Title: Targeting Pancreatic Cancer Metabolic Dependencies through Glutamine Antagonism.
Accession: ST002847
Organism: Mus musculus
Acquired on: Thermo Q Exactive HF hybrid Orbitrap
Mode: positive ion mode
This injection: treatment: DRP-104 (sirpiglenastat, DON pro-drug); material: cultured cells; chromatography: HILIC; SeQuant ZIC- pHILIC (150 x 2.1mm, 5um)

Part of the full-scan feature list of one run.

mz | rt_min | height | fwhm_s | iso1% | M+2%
774.5981 | 12.60 | 4.0e4 | 10 | - | -
173.1648 | 12.60 | 3.9e4 | 25 | - | -
282.0342 | 12.63 | 7.7e4 | 14 | - | -
114.0664 | 12.63 | 5.4e4 | 44 | - | -
218.1497 | 12.63 | 3.6e4 | 18 | - | -
149.0308 | 12.65 | 3.9e4 | 14 | - | -
450.0171 | 12.65 | 3.8e4 | 23 | - | -
207.0589 | 12.67 | 6.7e4 | 39 | - | -
214.0137 | 12.67 | 5.3e4 | 10 | - | -
620.0981 | 12.67 | 4.3e4 | 14 | - | -
198.1238 | 12.67 | 4.0e4 | 19 | - | -
218.1504 | 12.67 | 3.9e4 | 11 | - | -
276.1184 | 12.69 | 1.8e5 | 13 | 11 | -
136.0618 | 12.69 | 1.2e5 | 80 | - | -
218.0210 | 12.69 | 5.3e4 | 9 | - | -
211.3648 | 12.69 | 4.6e4 | 84 | - | -
212.8287 | 12.69 | 4.0e4 | 24 | - | -
157.0802 | 12.69 | 3.3e4 | 32 | - | -
192.9874 | 12.71 | 5.9e4 | 12 | - | -
164.0848 | 12.71 | 3.9e4 | 30 | - | -
171.0051 | 12.73 | 3.7e4 | 13 | - | -
97.9918 | 12.73 | 3.7e4 | 51 | - | -
376.0526 | 12.73 | 3.3e4 | 12 | - | -
137.0457 | 12.76 | 1.1e5 | 13 | - | -
222.0291 | 12.76 | 1.1e5 | 29 | - | -
74.0608 | 12.76 | 7.2e4 | 144 | - | -
214.9687 | 12.76 | 6.6e4 | 14 | - | -
91.0296 | 12.76 | 4.5e4 | 137 | - | -
275.1710 | 12.76 | 3.5e4 | 13 | - | -
349.0532 | 12.78 | 6.7e4 | 16 | - | -
121.8432 | 12.78 | 4.7e4 | 11 | - | -
487.4805 | 12.78 | 3.2e4 | 15 | - | -
184.1645 | 12.80 | 5.6e4 | 10 | - | -
365.1045 | 12.82 | 1.6e5 | 19 | 17 | -
284.0320 | 12.82 | 1.2e5 | 29 | - | -
304.0994 | 12.82 | 1.2e5 | 13 | - | -
212.1529 | 12.82 | 6.2e4 | 4 | 20 | -
191.0660 | 12.82 | 6.1e4 | 16 | - | -
442.1842 | 12.82 | 4.4e4 | 17 | - | -
140.0109 | 12.82 | 4.3e4 | 17 | - | -
576.1924 | 12.82 | 3.9e4 | 14 | - | -
118.0794 | 12.84 | 2.6e5 | 43 | - | -
568.1832 | 12.84 | 1.6e5 | 17 | - | -
282.1177 | 12.84 | 7.5e4 | 14 | - | -
417.1417 | 12.84 | 6.7e4 | 26 | - | -
146.1652 | 12.84 | 4.2e4 | 20 | - | -
347.1667 | 12.84 | 4.0e4 | 15 | - | -
228.0371 | 12.86 | 8.1e4 | 29 | - | -
227.0641 | 12.86 | 5.8e4 | 15 | - | -
118.0864 | 12.86 | 4.9e4 | 119 | - | -
187.0713 | 12.89 | 1.6e5 | 15 | - | -
146.1653 | 12.89 | 4.0e4 | 24 | - | -
252.0478 | 12.89 | 3.7e4 | 16 | - | -
106.0866 | 12.91 | 1.9e5 | 24 | - | -
88.0763 | 12.91 | 1.5e5 | 77 | - | -
184.0292 | 12.91 | 1.1e5 | 9 | - | -
227.0635 | 12.91 | 5.4e4 | 13 | - | -
569.1869 | 12.91 | 4.1e4 | 17 | - | -
204.0871 | 12.91 | 3.6e4 | 43 | - | -
184.1191 | 12.93 | 1.1e5 | 16 | - | -
212.1520 | 12.93 | 9.7e4 | 5 | - | -
231.0264 | 12.93 | 4.0e4 | 15 | - | -
730.2356 | 12.95 | 1.5e5 | 19 | 30 | 11
193.0950 | 12.95 | 4.7e4 | 21 | - | -
160.1808 | 12.95 | 4.7e4 | 32 | - | -
212.0401 | 12.98 | 1.1e5 | 19 | - | -
262.1505 | 12.98 | 5.4e4 | 17 | - | -
445.1635 | 13.00 | 2.2e5 | 22 | 14 | -
274.9896 | 13.00 | 8.1e4 | 17 | - | -
144.9277 | 13.00 | 3.3e4 | 22 | - | -
72.0815 | 13.02 | 1.1e5 | 34 | - | -
160.1809 | 13.02 | 4.5e4 | 15 | - | -
253.0080 | 13.04 | 2.1e5 | 20 | - | -
330.0722 | 13.04 | 1.4e5 | 37 | 10 | -
78.0088 | 13.04 | 5.9e4 | 18 | - | -
293.0837 | 13.04 | 5.8e4 | 12 | - | -
405.1986 | 13.04 | 4.8e4 | 30 | - | -
77.9976 | 13.04 | 4.0e4 | 12 | - | -
77.9859 | 13.07 | 5.4e4 | 12 | - | -
279.6856 | 13.07 | 5.4e4 | 38 | - | -
234.1441 | 13.09 | 4.7e4 | 12 | - | -
261.1555 | 13.09 | 3.9e4 | 13 | - | -
97.0289 | 13.11 | 2.0e5 | 14 | - | -
198.1240 | 13.11 | 3.5e4 | 45 | - | -
532.1855 | 13.15 | 3.5e4 | 17 | - | -
184.1179 | 13.17 | 1.3e5 | 5 | - | -
103.9558 | 13.17 | 1.1e5 | 25 | - | -
319.1605 | 13.17 | 9.9e4 | 10 | - | -
121.8921 | 13.17 | 6.9e4 | 8 | - | -
338.0756 | 13.17 | 6.1e4 | 17 | - | -
241.0307 | 13.17 | 6.0e4 | 14 | - | -
519.1774 | 13.17 | 4.1e4 | 13 | - | -
379.0365 | 13.20 | 2.3e5 | 12 | 13 | -
212.1504 | 13.20 | 1.4e5 | 17 | - | -
263.0540 | 13.20 | 8.2e4 | 12 | - | -
324.0581 | 13.20 | 8.1e4 | 14 | - | -
691.1202 | 13.20 | 8.1e4 | 10 | - | -
568.1412 | 13.20 | 7.5e4 | 11 | - | -
245.0380 | 13.20 | 6.3e4 | 14 | - | -
121.8933 | 13.20 | 6.1e4 | 21 | - | -
235.0919 | 13.20 | 5.9e4 | 43 | - | -
217.0818 | 13.20 | 4.8e4 | 14 | - | -
289.1613 | 13.20 | 3.6e4 | 24 | - | -
261.0366 | 13.22 | 8.4e4 | 13 | - | -
77.9862 | 13.22 | 6.2e4 | 10 | - | -
121.8492 | 13.22 | 6.2e4 | 20 | - | -
413.0501 | 13.22 | 4.5e4 | 13 | - | -
232.1407 | 13.22 | 4.4e4 | 11 | - | -
435.0317 | 13.22 | 4.2e4 | 12 | - | -
713.1021 | 13.22 | 4.1e4 | 11 | - | -
118.0866 | 13.22 | 3.5e4 | 12 | - | -
244.0927 | 13.22 | 3.3e4 | 19 | - | -
373.0287 | 13.24 | 1.0e5 | 15 | - | -
815.6983 | 13.24 | 4.2e4 | 71 | 56 | -
121.8711 | 13.26 | 8.0e4 | 33 | - | -
221.0769 | 13.26 | 6.4e4 | 14 | - | -
290.1456 | 13.26 | 3.9e4 | 12 | - | -
617.0836 | 13.26 | 3.6e4 | 10 | - | -
248.0872 | 13.26 | 3.4e4 | 13 | - | -
283.0184 | 13.28 | 1.9e5 | 24 | - | -
184.0276 | 13.28 | 1.2e5 | 17 | - | -
813.6822 | 13.28 | 1.1e5 | 76 | 58 | -
262.1028 | 13.28 | 7.3e4 | 33 | - | -
121.8939 | 13.28 | 6.4e4 | 11 | - | -
78.0090 | 13.28 | 6.0e4 | 13 | - | -
77.9979 | 13.28 | 4.9e4 | 24 | - | -
164.9300 | 13.28 | 4.4e4 | 8 | - | -
220.9254 | 13.28 | 3.9e4 | 10 | - | -
244.1905 | 13.28 | 3.9e4 | 79 | - | -
190.1075 | 13.28 | 3.7e4 | 76 | - | -
212.1261 | 13.28 | 3.2e4 | 25 | - | -
109.0287 | 13.33 | 2.0e5 | 12 | - | -
77.9866 | 13.33 | 5.4e4 | 8 | - | -
262.9063 | 13.33 | 3.7e4 | 11 | - | -
258.1095 | 13.33 | 3.3e4 | 52 | - | -
172.1161 | 13.35 | 8.2e4 | 142 | - | -
147.9837 | 13.35 | 7.7e4 | 144 | - | -
121.8500 | 13.35 | 6.0e4 | 8 | - | -
121.8723 | 13.40 | 7.3e4 | 24 | - | -
171.1381 | 13.40 | 3.4e4 | 55 | - | -
212.0385 | 13.42 | 1.4e5 | 9 | - | -
380.8569 | 13.42 | 6.6e4 | 25 | - | -
336.8931 | 13.45 | 1.6e5 | 18 | - | -
358.8749 | 13.45 | 7.7e4 | 19 | - | -
77.9866 | 13.45 | 5.8e4 | 17 | - | -
78.0093 | 13.45 | 5.6e4 | 12 | - | -
329.0761 | 13.45 | 4.4e4 | 15 | - | -
211.9842 | 13.45 | 4.2e4 | 24 | - | -
396.8595 | 13.47 | 4.6e4 | 21 | - | -
77.9982 | 13.49 | 3.7e4 | 9 | - | -
243.0262 | 13.51 | 2.0e5 | 13 | - | -
212.1505 | 13.51 | 1.4e5 | 8 | 8 | -
198.0972 | 13.51 | 1.0e5 | 13 | - | -
416.8593 | 13.51 | 7.6e4 | 17 | - | -
77.9872 | 13.51 | 3.5e4 | 13 | - | -
278.9093 | 13.53 | 1.4e5 | 21 | - | -
268.1029 | 13.53 | 6.9e4 | 31 | - | -
316.8938 | 13.53 | 6.7e4 | 24 | - | -
310.0861 | 13.53 | 5.7e4 | 83 | - | -
438.8411 | 13.53 | 4.2e4 | 18 | - | -
418.8414 | 13.53 | 3.9e4 | 20 | - | -
244.0789 | 13.53 | 3.2e4 | 13 | - | -
103.9558 | 13.55 | 1.4e5 | 40 | - | -
179.0485 | 13.55 | 3.5e4 | 61 | - | -
219.0052 | 13.57 | 1.7e5 | 13 | 9 | -
313.0287 | 13.57 | 7.0e4 | 13 | - | -
121.8949 | 13.57 | 5.6e4 | 10 | - | -
78.0098 | 13.57 | 5.2e4 | 18 | - | -
121.8510 | 13.57 | 4.2e4 | 17 | - | -
121.8938 | 13.59 | 6.1e4 | 7 | - | -
237.0153 | 13.59 | 6.0e4 | 15 | - | -
78.0095 | 13.59 | 5.4e4 | 17 | - | -
293.0973 | 13.59 | 5.1e4 | 63 | - | -
273.0366 | 13.59 | 4.5e4 | 15 | - | -
280.2627 | 13.59 | 3.4e4 | 97 | - | -
212.0376 | 13.65 | 1.3e5 | 8 | - | -
97.0288 | 13.65 | 1.2e5 | 7 | - | -
276.1546 | 13.65 | 3.5e4 | 29 | - | -
205.0819 | 13.68 | 9.5e4 | 14 | - | -
121.8741 | 13.68 | 7.2e4 | 13 | - | -
121.8951 | 13.68 | 5.7e4 | 20 | - | -
251.0692 | 13.68 | 5.2e4 | 92 | - | -
211.9832 | 13.68 | 5.0e4 | 22 | - | -
77.9988 | 13.68 | 4.4e4 | 15 | - | -
223.0744 | 13.70 | 6.0e4 | 15 | - | -
77.9876 | 13.70 | 5.8e4 | 7 | - | -
78.0105 | 13.70 | 5.7e4 | 9 | - | -
215.1019 | 13.70 | 3.3e4 | 71 | - | -
748.6169 | 13.72 | 3.4e4 | 35 | - | -
168.0689 | 13.74 | 1.5e5 | 82 | - | -
121.8759 | 13.74 | 5.4e4 | 6 | - | -
502.9850 | 13.74 | 4.3e4 | 18 | - | -
244.1904 | 13.74 | 4.1e4 | 38 | - | -
464.9750 | 13.74 | 3.8e4 | 18 | - | -
97.0288 | 13.79 | 2.4e5 | 16 | - | -
589.0425 | 13.79 | 2.3e5 | 18 | 17 | -
212.0394 | 13.79 | 1.7e5 | 24 | 11 | -
426.9902 | 13.79 | 1.3e5 | 20 | - | -
787.6668 | 13.79 | 5.9e4 | 76 | - | -
121.8507 | 13.79 | 5.7e4 | 18 | - | -
